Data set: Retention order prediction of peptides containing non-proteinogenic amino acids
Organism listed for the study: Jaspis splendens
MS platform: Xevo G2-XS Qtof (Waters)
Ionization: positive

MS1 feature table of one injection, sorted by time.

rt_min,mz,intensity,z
5.81,410.039,3.7e2,-
5.81,276.013,3.0e2,-
5.82,479.064,5.3e2,-
5.82,113.963,3.4e2,-
5.82,111.021,3.2e2,-
5.83,411.050,4.0e2,-
5.83,410.045,4.5e2,-
5.83,451.067,4.5e2,-
5.83,163.067,3.5e2,-
5.84,232.029,3.4e2,-
5.84,278.010,3.0e2,-
5.85,158.960,4.5e2,-
5.85,158.968,3.1e2,-
5.85,113.969,2.9e2,-
5.85,303.043,2.6e2,-
5.86,116.107,3.1e2,-
5.87,141.956,3.0e2,-
5.87,303.049,4.0e2,-
5.89,141.960,3.0e2,-
5.90,303.054,3.4e2,-
5.91,96.962,2.8e2,-
5.91,113.963,3.2e2,-
5.91,96.958,2.7e2,-
5.94,90.505,2.9e2,-
5.95,303.050,2.7e2,-
5.95,162.063,2.9e2,-
5.96,113.964,3.3e2,-
5.97,116.106,3.5e2,-
5.97,90.512,2.6e2,-
5.98,90.508,3.3e2,-
5.98,111.019,3.0e2,-
5.98,367.301,4.7e2,1
5.99,158.957,4.7e2,-
6.00,90.506,2.9e2,-
6.00,158.962,6.6e2,-
6.00,89.508,2.8e2,-
6.01,113.968,3.1e2,-
6.02,99.512,2.7e2,-
6.03,89.504,2.7e2,-
6.04,410.036,3.8e2,-
6.05,99.514,3.5e2,-
6.05,451.066,3.2e2,-
6.05,299.272,4.6e2,-
6.05,113.966,3.2e2,-
6.05,395.079,3.5e2,-
6.06,319.036,2.8e2,-
6.06,315.040,2.9e2,-
6.07,291.014,3.4e2,-
6.07,180.080,2.7e2,-
6.07,317.047,5.2e2,-
6.07,105.070,3.1e2,-
6.07,559.155,2.6e2,-
6.07,411.051,4.0e2,-
6.07,451.072,6.1e2,-
6.07,276.014,4.7e2,-
6.07,133.063,2.8e2,-
6.08,137.066,5.2e2,-
6.08,96.960,2.7e2,-
6.08,410.047,5.7e2,-
6.08,395.077,4.0e2,-
6.08,105.067,2.7e2,-
6.08,589.113,3.1e2,-
6.09,589.102,3.7e2,-
6.09,85.074,2.7e2,-
6.09,410.041,5.4e2,-
6.09,135.081,3.4e2,-
6.09,451.063,4.1e2,-
6.09,317.039,6.3e2,-
6.09,141.959,2.9e2,-
6.09,411.050,3.5e2,-
6.10,158.960,5.0e2,-
6.10,113.962,4.0e2,-
6.10,147.042,2.6e2,-
6.10,588.101,5.8e2,-
6.12,291.022,3.4e2,-
6.12,105.071,3.0e2,-
6.12,116.107,3.2e2,-
6.12,276.016,3.7e2,-
6.12,163.063,2.8e2,-
6.13,317.034,3.3e2,-
6.14,102.090,2.6e2,-
6.15,186.956,3.4e2,-
6.15,90.507,3.6e2,-
6.15,111.019,2.6e2,-
6.18,116.107,3.0e2,-
6.19,96.960,2.9e2,-
6.19,89.507,2.7e2,-
6.19,179.070,2.8e2,-
6.20,158.961,5.6e2,-
6.20,130.967,2.7e2,-
6.20,141.959,3.0e2,-
6.21,141.962,3.1e2,-
6.22,113.962,3.0e2,-
6.22,158.958,5.2e2,-
6.26,111.019,3.7e2,-
6.26,99.511,2.7e2,-
6.28,153.124,3.0e2,-
6.29,141.959,2.8e2,-
6.30,90.511,3.3e2,-
6.30,85.077,2.9e2,-
6.31,96.961,2.8e2,-
6.31,111.025,2.7e2,-
6.32,270.090,3.8e2,-
6.33,271.091,5.6e2,-
6.34,182.960,2.9e2,-
6.34,141.961,3.4e2,-
6.34,186.952,2.7e2,-
6.38,145.929,3.0e2,-
6.39,158.967,3.1e2,-
6.39,89.507,3.0e2,-
6.41,158.963,3.3e2,-
6.41,579.079,2.8e2,-
6.41,141.959,3.9e2,-
6.42,99.511,3.3e2,-
6.44,96.960,3.1e2,-
6.44,229.082,3.1e2,-
6.44,567.066,4.0e2,-
6.45,158.963,6.2e2,-
6.45,271.094,5.3e2,-
6.45,99.510,3.0e2,-
6.45,352.025,4.6e2,-
6.46,579.080,3.3e2,-
6.47,354.026,3.3e2,-
6.48,352.030,3.0e2,-
6.48,111.021,2.9e2,-
6.49,566.058,3.5e2,-
6.50,567.072,2.7e2,-
6.51,116.110,4.4e2,-
6.51,111.025,3.1e2,-
6.52,102.089,2.8e2,-
6.52,221.082,3.3e2,-
6.52,111.018,2.8e2,-
6.53,186.955,3.0e2,-
6.53,89.512,2.9e2,-
6.53,85.078,2.6e2,-
6.54,158.956,3.8e2,-
6.54,158.960,5.9e2,-
6.54,99.512,3.2e2,-
6.55,89.508,2.7e2,-
6.56,158.964,4.5e2,-
6.56,116.105,4.2e2,-
6.57,99.516,4.1e2,-
6.57,111.025,3.5e2,-
6.58,258.083,5.0e2,-
6.59,111.013,2.8e2,-
6.60,258.086,3.4e2,-
6.60,96.960,3.2e2,-
6.60,116.112,2.8e2,-
6.60,158.961,5.9e2,-
6.60,111.021,3.2e2,-
6.61,116.107,2.9e2,-
6.61,90.503,2.8e2,-
6.62,158.964,6.5e2,-
6.62,113.966,2.7e2,-
6.62,99.511,3.4e2,-
6.62,111.017,3.0e2,-
6.64,158.000,2.7e2,-
6.65,99.511,3.1e2,-
6.66,403.117,3.0e2,-
6.66,102.097,2.8e2,-
6.67,158.960,5.0e2,-
6.69,603.072,5.7e2,-
6.69,116.107,2.9e2,-
6.69,158.965,4.6e2,-
6.69,116.112,2.9e2,-
6.70,257.078,6.4e2,-
6.70,116.107,3.6e2,-
6.71,90.508,3.6e2,-
6.72,158.960,4.0e2,-
6.72,85.076,3.5e2,-
6.72,99.512,3.4e2,-
6.72,257.083,5.8e2,-
6.73,158.959,4.0e2,-
6.79,99.512,3.5e2,-
6.79,257.079,3.8e2,-
6.79,158.964,3.2e2,-
6.80,257.082,5.6e2,-
6.80,111.018,3.8e2,-
6.81,158.969,3.4e2,-
6.82,96.960,2.7e2,-
6.82,90.507,4.1e2,-
6.83,89.508,3.1e2,-
6.84,143.958,2.7e2,-
6.84,111.024,3.5e2,-
6.86,111.019,3.4e2,-
6.86,116.106,4.8e2,-
6.86,96.963,3.8e2,-
6.86,99.517,3.1e2,-
6.86,85.078,2.6e2,-
6.86,158.962,5.2e2,-
6.87,433.183,3.7e2,-
6.87,90.505,2.9e2,-
6.88,433.196,3.3e2,-
6.88,141.957,3.0e2,-
6.88,89.507,2.6e2,-
6.89,111.022,3.6e2,-
6.89,182.970,2.7e2,-
6.90,228.197,4.4e2,-
6.90,111.017,3.0e2,-
6.91,433.188,4.7e2,-
6.91,455.165,3.8e2,-
6.92,141.960,2.7e2,-
6.92,158.960,4.6e2,-
6.92,90.507,3.4e2,-
6.92,102.090,3.1e2,-
6.92,141.956,2.7e2,-
6.93,455.172,2.9e2,-
6.94,433.182,4.1e2,-
6.95,99.520,2.7e2,-
6.95,99.512,4.7e2,-
6.96,228.197,6.0e2,-
6.96,111.018,3.2e2,-
6.97,116.108,3.3e2,-
6.98,228.195,4.6e2,-
6.98,96.960,3.0e2,-
6.99,90.507,3.0e2,-
7.00,158.962,4.9e2,-
7.02,116.106,2.8e2,-
7.02,99.517,4.0e2,-
7.02,111.019,3.2e2,-
7.03,158.961,4.7e2,-
7.05,102.094,3.1e2,-
7.05,228.200,2.7e2,-
7.06,158.964,3.6e2,-
7.06,158.150,2.8e2,-
7.06,111.022,2.8e2,-
7.07,141.956,2.7e2,-
7.07,99.511,2.9e2,-
7.08,221.088,3.0e2,-
7.08,158.962,4.7e2,-
7.08,141.960,3.7e2,-
7.08,223.071,3.8e2,-
7.09,163.045,2.7e2,-
7.09,163.036,3.0e2,-
7.10,99.514,3.4e2,-
7.10,111.019,3.5e2,-
7.10,433.196,2.7e2,-
7.10,89.505,3.1e2,-
7.11,479.144,3.5e2,-
7.11,455.157,2.8e2,-
7.11,288.557,2.7e2,-
7.12,508.116,2.7e2,-
7.12,167.073,5.2e2,-
7.12,90.506,3.7e2,-
7.12,137.021,3.5e2,-
7.13,85.077,2.6e2,-
7.13,99.511,3.7e2,-
7.13,455.167,6.0e2,-
7.14,243.100,5.7e2,-
7.14,479.151,4.4e2,-
7.14,257.081,2.8e2,-
7.14,239.069,2.8e2,-
7.14,223.061,2.7e2,-
7.14,163.039,6.0e2,-
7.14,223.078,5.2e2,-
7.14,116.104,4.0e2,-
7.15,141.960,3.3e2,-
7.15,199.074,5.7e2,-
7.15,340.000,4.0e2,-
7.15,455.173,4.4e2,-
7.15,479.144,2.7e2,-
7.16,455.165,6.4e2,-
7.16,434.187,2.8e2,-
7.16,167.070,3.1e2,-
7.17,163.043,2.6e2,-
7.17,223.076,3.8e2,-
7.17,158.959,2.8e2,-
7.17,163.038,4.8e2,-
7.18,340.006,3.3e2,-
7.18,131.049,2.8e2,-
7.18,158.965,2.8e2,-
7.19,369.125,3.5e2,-
7.19,455.171,5.7e2,-
7.19,158.956,2.7e2,-
7.20,131.051,2.9e2,-
7.20,99.511,3.4e2,-
7.21,111.019,2.6e2,-
7.22,99.510,3.0e2,-
7.23,240.078,4.0e2,-
7.26,89.507,3.5e2,-
7.26,85.078,2.8e2,-
7.26,158.960,4.0e2,1
7.26,116.105,3.2e2,-
7.27,158.005,3.0e2,-
7.27,99.512,4.3e2,-
7.27,113.968,2.8e2,-
7.27,90.505,2.8e2,-
7.30,111.021,4.5e2,-
7.32,116.105,2.7e2,-
7.32,111.018,2.8e2,-
7.32,89.506,3.1e2,-
7.33,90.506,3.0e2,-
7.33,116.108,3.0e2,-
7.34,158.959,4.2e2,-
7.35,99.509,3.8e2,-
7.36,222.070,2.7e2,-
7.36,251.202,2.9e2,-
7.37,534.078,2.9e2,-
7.38,102.090,2.9e2,-
7.38,90.507,3.7e2,-
7.38,158.961,3.7e2,-
7.39,222.066,5.6e2,-
7.39,182.962,3.0e2,-
7.40,344.147,6.0e2,-
7.40,85.075,2.9e2,-
7.40,331.140,5.4e2,-
7.40,200.074,2.8e2,-
7.41,358.160,3.2e2,-
7.41,336.098,2.7e2,-
7.41,336.027,3.0e2,-
7.41,116.108,2.9e2,-
7.41,312.094,5.6e2,-
7.41,339.997,3.6e2,-
7.42,230.247,3.4e2,-
7.42,534.076,6.6e2,-
7.42,229.084,5.7e2,-
7.42,158.962,4.4e2,-
7.42,222.065,5.8e2,-
7.42,200.078,2.8e2,-
7.42,99.513,3.4e2,-
7.43,222.069,5.6e2,-
7.43,397.175,5.6e2,-
7.43,345.149,2.7e2,-
7.43,358.164,4.1e2,-
7.44,111.018,4.4e2,-
7.45,535.079,3.5e2,-
7.45,332.140,2.7e2,-
7.45,85.075,4.3e2,-
7.46,222.067,5.1e2,-
7.46,351.064,2.9e2,-
7.46,99.513,4.1e2,-
7.46,200.080,2.6e2,-
7.47,243.100,4.6e2,-
7.47,351.071,3.2e2,-
7.47,270.087,3.4e2,-
7.47,90.506,3.1e2,-
7.48,397.170,5.3e2,-
7.48,199.085,3.7e2,-
7.48,351.067,3.2e2,-
7.48,141.957,2.6e2,-
7.49,397.180,4.9e2,-
7.49,358.163,4.5e2,-
7.49,270.091,5.0e2,-
7.49,222.066,3.4e2,-
7.50,243.094,4.1e2,-
7.50,199.076,6.6e2,-
7.51,111.019,3.8e2,-
7.51,102.090,3.1e2,-
7.51,85.078,2.8e2,-
7.51,111.022,3.2e2,-
7.52,223.077,4.3e2,-
7.52,191.067,3.0e2,-
7.52,158.960,5.1e2,-
7.52,85.075,5.1e2,-
7.53,222.070,3.2e2,-
7.53,199.072,2.7e2,-
7.53,223.083,3.4e2,-
7.53,223.076,4.7e2,-
7.54,348.139,3.7e2,-
7.54,273.094,2.7e2,-
7.54,315.115,2.8e2,-
7.54,273.102,5.2e2,-
7.54,362.157,3.3e2,-
7.55,358.169,2.8e2,-
7.55,344.150,5.6e2,-
7.55,191.070,2.8e2,-
7.55,335.083,4.0e2,-
7.55,348.158,3.0e2,-
7.56,335.089,5.4e2,-
7.56,85.073,2.9e2,-
7.56,99.514,3.6e2,-
7.56,397.170,2.9e2,-
7.57,331.134,3.3e2,-
7.59,362.160,2.7e2,-
7.59,85.075,2.8e2,-
7.59,242.088,3.0e2,-
7.59,158.959,2.9e2,-
7.59,111.019,5.3e2,-
7.60,116.108,3.3e2,-
7.60,273.104,3.9e2,-
7.60,229.086,2.8e2,-
7.61,330.143,5.0e2,-
7.61,111.023,2.6e2,-
7.61,90.007,2.8e2,-
7.62,315.112,2.6e2,-
7.62,241.082,6.1e2,-
7.62,90.506,2.9e2,-
7.62,111.020,5.2e2,-
7.62,344.148,3.8e2,-
7.63,85.078,2.6e2,-
7.63,111.017,2.8e2,-
7.64,90.509,4.4e2,-
7.64,99.511,4.3e2,-
7.65,99.516,3.8e2,-
7.66,112.017,3.0e2,-
7.66,90.503,2.9e2,-
7.66,272.096,4.0e2,-
7.67,98.098,2.7e2,-
7.67,158.960,5.8e2,-
7.69,153.126,3.0e2,-
